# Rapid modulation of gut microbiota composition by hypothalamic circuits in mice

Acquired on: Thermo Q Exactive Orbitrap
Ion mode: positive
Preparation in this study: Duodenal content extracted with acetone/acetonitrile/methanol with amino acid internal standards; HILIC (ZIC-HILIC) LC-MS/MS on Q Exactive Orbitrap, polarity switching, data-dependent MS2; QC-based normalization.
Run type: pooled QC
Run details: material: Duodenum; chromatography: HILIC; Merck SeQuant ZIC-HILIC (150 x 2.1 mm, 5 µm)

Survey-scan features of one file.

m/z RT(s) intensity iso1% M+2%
83.060 229 7.5e7 - -
200.237 229 4.2e6 14 -
130.159 232 9.4e6 9 -
430.404 232 2.4e6 34 -
238.099 235 2.4e6 13 30
175.126 239 1.9e6 - -
517.330 242 1.7e7 29 3
500.304 242 6.5e6 28 3
190.159 245 2.9e6 - -
531.310 258 1.3e7 29 3
178.134 258 2.2e6 11 -
268.104 265 1.3e7 10 1
137.039 268 1.9e6 - -
137.046 271 4.8e8 6 2
81.045 271 1.4e7 - -
83.060 275 7.6e7 - -
273.084 275 3.5e7 10 2
138.043 275 7.0e6 5 1
137.041 275 4.0e6 - -
137.040 275 3.4e6 - -
137.051 275 3.0e6 - -
178.072 275 2.4e6 5 -
344.315 278 6.2e6 22 2
95.060 284 7.0e6 - -
136.062 284 6.7e6 6 -
83.060 288 9.1e7 - -
81.045 291 1.5e7 - -
189.087 291 9.3e6 8 -
144.982 291 2.8e6 4 -
132.102 291 2.4e6 - -
130.050 291 2.3e6 5 -
130.086 291 2.2e6 7 -
130.159 291 2.0e6 8 -
84.081 291 1.9e6 - -
148.043 294 1.6e7 - -
226.144 294 5.9e6 12 -
206.084 294 2.6e6 9 4
377.145 301 9.5e6 17 2
448.342 304 1.2e7 27 -
454.389 304 9.7e6 27 -
456.405 304 2.3e6 - -
452.373 307 4.6e6 30 -
426.357 311 5.6e7 27 -
428.373 311 3.3e7 28 4
153.041 311 2.3e7 5 -
194.067 311 3.3e6 6 -
400.342 314 9.6e7 25 3
424.342 314 7.3e7 27 -
95.060 314 6.8e6 - -
422.326 314 6.4e6 25 -
114.066 314 2.9e6 - -
414.357 314 2.2e6 29 -
83.060 317 9.2e7 5 -
370.295 317 2.2e7 22 -
382.295 317 2.2e7 25 -
398.326 317 2.1e7 24 -
396.310 317 1.6e7 26 -
386.326 317 6.3e6 23 -
394.295 317 5.5e6 22 -
372.310 321 3.3e7 23 3
368.279 321 1.3e7 23 -
344.279 327 1.1e7 20 -
342.263 327 4.1e6 20 -
132.102 330 2.6e6 - -
182.154 333 5.4e6 12 -
146.118 337 5.0e7 0 -
147.121 337 3.7e6 3 -
316.248 337 2.3e6 17 -
83.060 347 7.5e7 - -
102.128 347 2.7e6 7 -
533.325 353 2.9e7 30 4
113.107 353 6.3e6 - -
516.299 353 4.4e6 28 -
89.115 359 2.6e6 3 -
531.310 363 3.7e7 30 -
514.283 363 6.1e6 28 -
83.060 366 7.6e7 - -
88.112 369 2.2e7 - -
81.045 369 1.5e7 - -
95.060 369 6.7e6 - -
114.066 369 3.5e6 - -
132.102 373 2.0e6 - -
288.216 373 1.8e6 14 -
300.289 376 6.4e6 18 2
430.316 376 2.6e6 24 -
456.331 376 2.6e6 28 -
480.277 379 2.8e6 27 3
130.086 382 1.1e7 6 -
132.102 382 3.5e6 - -
83.060 386 1.3e8 - -
84.081 386 3.9e6 - -
428.300 386 2.3e6 - -
122.096 389 1.6e7 9 -
260.185 389 1.1e7 - -
748.527 389 2.3e6 49 -
217.154 389 2.3e6 10 -
776.558 389 2.0e6 55 30
724.527 392 1.9e6 44 16
792.553 396 2.8e6 49 17
766.537 396 1.9e6 45 -
768.553 399 1.0e7 47 13
740.522 399 3.4e6 42 -
764.521 399 1.8e6 49 -
84.064 402 8.1e6 - -
742.537 402 3.3e6 42 -
744.553 406 1.0e7 43 12
246.170 406 3.2e6 12 1
716.522 409 3.8e6 43 13
344.254 412 2.4e6 17 -
142.123 415 2.6e6 7 -
533.325 419 7.9e7 30 4
516.299 419 1.5e7 29 3
116.107 419 6.9e6 7 -
83.060 422 1.7e8 0 -
232.154 422 2.5e7 12 -
245.186 422 5.5e6 13 -
498.288 422 3.7e6 30 3
102.091 422 2.0e6 6 -
84.081 428 5.7e6 6 -
128.107 428 4.5e6 7 -
187.123 428 3.8e6 13 -
342.238 428 2.9e6 18 -
203.139 428 1.9e6 9 -
330.238 435 4.3e6 16 -
151.061 435 2.2e6 - -
142.123 435 2.0e6 - -
123.055 438 1.3e7 7 -
61.040 438 6.0e6 - -
114.091 438 5.0e6 6 -
265.154 438 3.7e6 12 -
378.238 438 2.0e6 21 -
137.046 441 1.3e8 6 -
269.088 441 1.1e8 11 1
218.139 444 1.1e8 11 1
81.045 444 1.7e7 4 3
106.068 444 1.3e7 - -
84.064 444 8.4e6 - -
328.222 444 3.5e6 15 -
311.160 448 8.0e6 16 -
318.300 448 6.3e6 18 -
158.154 448 5.0e6 10 -
279.170 448 4.6e6 15 -
427.291 448 4.1e6 21 -
86.096 448 1.9e6 - -
130.086 451 3.9e6 6 -
130.123 451 3.1e6 - -
222.097 451 1.8e6 - -
161.107 454 7.0e6 - -
189.123 454 3.9e6 - -
549.320 454 3.2e6 27 -
144.982 454 2.9e6 4 49
316.223 454 2.0e6 16 -
231.170 458 2.3e7 12 -
114.066 458 4.3e6 - -
74.096 458 3.7e6 4 -
100.076 458 3.2e6 5 -
342.238 458 2.0e6 17 -
526.292 458 1.9e6 - -
83.060 461 1.8e8 - -
229.154 461 3.5e7 11 1
478.292 461 7.0e6 - -
318.191 461 4.1e6 14 -
495.296 464 9.3e6 28 -
263.142 464 1.8e6 - -
160.133 467 6.5e8 9 -
482.324 467 4.0e7 23 -
480.308 467 1.0e7 24 -
114.091 467 5.0e6 6 -
161.130 467 2.4e6 - -
454.292 470 2.5e7 - -
81.045 470 1.7e7 - -
314.207 470 2.1e6 14 -
196.097 470 1.8e6 - -
83.060 474 1.5e8 - -
493.280 474 4.4e6 35 -
100.076 474 2.6e6 - -
207.113 477 2.5e7 - -
95.060 477 7.7e6 - -
90.091 477 3.3e6 6 -
316.223 477 3.1e6 16 -
132.102 477 3.0e6 8 -
265.154 477 3.0e6 - -
328.223 477 2.4e6 16 -
102.091 477 2.0e6 - -
173.128 480 2.5e7 - -
72.081 480 3.4e6 - -
104.071 480 2.7e6 4 -
834.599 483 8.6e6 48 27
304.175 483 3.2e6 - -
766.574 483 3.0e6 44 -
202.180 483 2.9e6 - -
83.060 487 1.2e8 - -
810.600 487 3.3e7 50 13
806.569 487 1.9e7 50 -
808.583 487 1.4e7 48 -
782.569 490 1.1e8 48 -
104.107 490 3.8e6 - -
780.553 490 3.7e6 45 -
384.114 490 3.1e6 17 -
756.553 494 5.3e6 49 -
302.207 494 3.4e6 17 -
166.086 500 2.1e8 10 -
758.569 500 9.8e7 46 21
786.600 500 4.0e7 48 18
120.081 500 3.4e7 8 -
176.113 500 1.9e7 - -
84.284 500 5.5e6 - -
129.105 500 2.7e6 - -
84.396 500 2.4e6 - -
87.399 500 2.1e6 - -
734.569 503 3.5e6 37 -
861.668 503 2.0e6 62 -
104.103 507 1.1e7 - -
104.104 507 8.1e6 - -
104.102 507 6.0e6 - -
182.030 507 3.9e6 - -
332.217 507 3.1e6 15 -
104.107 510 1.7e9 0 -
105.110 510 9.6e7 2 -
81.045 510 1.4e7 - -
60.081 510 4.1e6 7 -
132.102 513 1.2e9 6 -
86.096 513 3.6e7 6 -
90.091 513 3.1e6 - -
373.244 513 2.3e6 - -
204.123 516 1.1e8 10 -
114.066 516 9.9e7 - -
148.133 516 1.0e7 - -
366.202 516 4.2e6 - -
130.097 516 3.2e6 - -
237.123 516 2.7e6 - -
159.113 516 2.7e6 - -
240.102 516 2.5e6 - -
288.191 516 2.3e6 11 -
134.081 516 1.8e6 - -
83.060 519 1.1e8 - -
276.144 519 3.1e6 - -
84.081 519 2.2e6 - -
470.297 519 2.2e6 - -
133.105 523 3.1e7 - -
203.139 523 2.5e7 9 -
147.121 523 8.3e6 2 -
229.154 523 7.3e6 12 -
237.087 523 3.2e6 - -
123.055 523 3.1e6 - -
403.254 523 2.3e6 19 -
312.191 523 2.0e6 16 -
389.239 523 1.8e6 - -
139.119 526 9.7e7 - -
703.574 526 7.9e7 40 -
86.096 526 2.2e7 - -
262.164 526 8.0e6 14 -
138.116 526 4.5e6 - -
92.110 526 3.0e6 - -
161.092 526 2.0e6 - -
689.558 529 6.1e6 39 -
237.123 529 3.2e6 - -
205.097 532 1.6e8 - -
188.070 532 3.7e7 - -
130.086 532 1.8e7 8 7
141.066 532 1.1e7 - -
160.133 532 1.0e7 9 -
123.055 532 4.6e6 6 -
90.055 532 2.9e6 - -
151.061 532 2.2e6 - -
83.060 536 1.1e8 - -
248.149 536 5.3e7 12 -
520.340 536 3.6e7 28 -
284.099 536 7.4e6 - -
90.091 536 7.0e6 7 -
116.107 539 5.6e6 - -
233.149 539 2.9e6 - -
83.060 542 1.0e8 - -
524.371 542 7.4e7 28 5
522.356 542 1.7e7 29 -
510.355 542 2.2e6 - -
496.340 545 2.4e8 26 4
118.086 545 1.1e7 5 3
494.324 545 7.0e6 26 -
103.087 545 4.0e6 - -
150.058 549 1.3e8 7 5
156.072 549 2.6e7 - -
613.282 549 5.6e6 30 8
162.076 549 2.8e6 - -
81.045 552 1.9e7 - -
143.118 552 5.2e6 - -
64.016 552 1.9e6 - -
162.112 555 5.8e8 8 1
120.102 555 1.9e8 5 -
102.091 555 1.0e7 5 -
95.060 555 9.0e6 - -
141.066 555 2.8e6 - -
163.110 555 2.1e6 - -
198.097 558 4.4e6 - -
162.118 558 3.2e6 - -
81.045 561 1.7e7 - -
244.093 561 6.6e6 - -
112.051 561 3.4e6 3 -
146.092 568 4.7e7 6 10
76.076 568 7.7e6 - -
375.223 568 3.5e6 16 -
189.123 571 9.6e6 8 -
223.108 571 5.9e6 10 -
100.076 571 3.3e6 - -
123.055 571 2.6e6 - -
233.149 571 2.1e6 - -
334.185 571 2.0e6 16 -
72.081 574 3.2e7 5 -
81.045 574 2.0e7 - -
104.107 574 1.3e7 6 -
101.060 574 4.4e6 - -
248.149 574 4.4e6 10 -
118.086 578 7.3e8 0 -
177.102 578 1.0e8 - -
124.100 578 7.7e7 - -
160.076 578 6.9e7 - -
119.090 578 4.1e7 2 -
130.086 578 4.5e6 8 -
123.097 578 3.2e6 - -
77.091 578 3.0e6 - -
83.060 584 1.0e8 - -
141.113 584 7.3e6 7 -
260.160 584 6.8e6 11 -
345.213 584 5.3e6 15 -
246.145 584 4.0e6 - -
316.186 584 2.6e6 12 -
219.134 587 9.4e6 9 -
114.066 587 5.2e6 - -
253.118 587 4.3e6 - -
123.055 587 2.3e6 - -
221.095 587 2.3e6 10 -
280.129 587 1.8e6 - -
162.112 590 1.8e7 7 -
189.123 590 1.4e7 8 -
157.097 590 6.8e6 - -
120.102 590 4.9e6 5 -
158.118 590 3.0e6 - -
203.139 590 1.9e6 - -
136.076 594 1.5e7 - -
131.081 594 1.2e7 - -
165.055 594 1.2e7 - -
123.044 594 5.5e6 - -
182.081 597 1.8e8 10 -
192.108 597 1.5e7 - -
119.090 600 1.0e8 3 -
118.081 600 1.2e7 - -
230.186 600 2.4e6 - -
118.096 600 2.0e6 - -
235.165 603 1.5e8 11 -
119.090 603 1.4e8 2 -
144.102 603 1.2e7 6 -
118.120 603 7.2e6 - -
118.080 603 5.1e6 - -
118.051 603 4.8e6 7 -
118.052 603 4.2e6 8 -
118.079 603 3.0e6 - -
140.068 603 2.4e6 - -
118.091 606 1.3e7 5 96
118.090 606 9.4e6 6 8
131.118 606 4.2e6 - -
118.092 606 3.9e6 15 80
118.093 606 2.0e6 - -
139.058 606 1.9e6 - -
81.045 609 2.1e7 5 -
116.071 613 4.4e8 0 -
122.084 613 1.1e8 - -
70.065 613 1.3e7 - -
95.060 613 8.1e6 - -
104.070 613 5.5e6 - -
121.081 613 3.9e6 - -
95.060 622 9.3e6 - -
87.044 622 7.6e6 - -
105.074 622 4.3e6 - -
86.060 622 4.3e6 - -
83.060 625 8.6e7 5 -
81.045 625 2.4e7 - -
141.113 625 5.5e6 6 -
255.097 625 4.0e6 - -
175.108 625 2.7e6 - -
262.128 625 2.5e6 12 -
162.112 628 6.6e8 7 1
132.102 628 3.0e8 6 -
139.119 628 2.5e7 - -
124.100 628 1.7e7 - -
72.081 628 1.0e7 4 -
86.096 628 8.6e6 4 -
123.055 628 3.6e6 6 -
90.055 628 3.3e6 - -
267.134 628 2.9e6 - -
311.073 628 2.7e6 - -
138.055 628 2.4e6 - -
137.046 628 2.1e6 - -
127.123 632 8.3e6 - -
79.990 632 7.6e6 - -
368.094 632 6.3e6 - -
90.091 632 4.4e6 - -
162.107 632 3.8e6 - -
163.110 632 2.6e6 - -
84.911 635 2.7e7 - -
125.938 635 2.3e7 - -
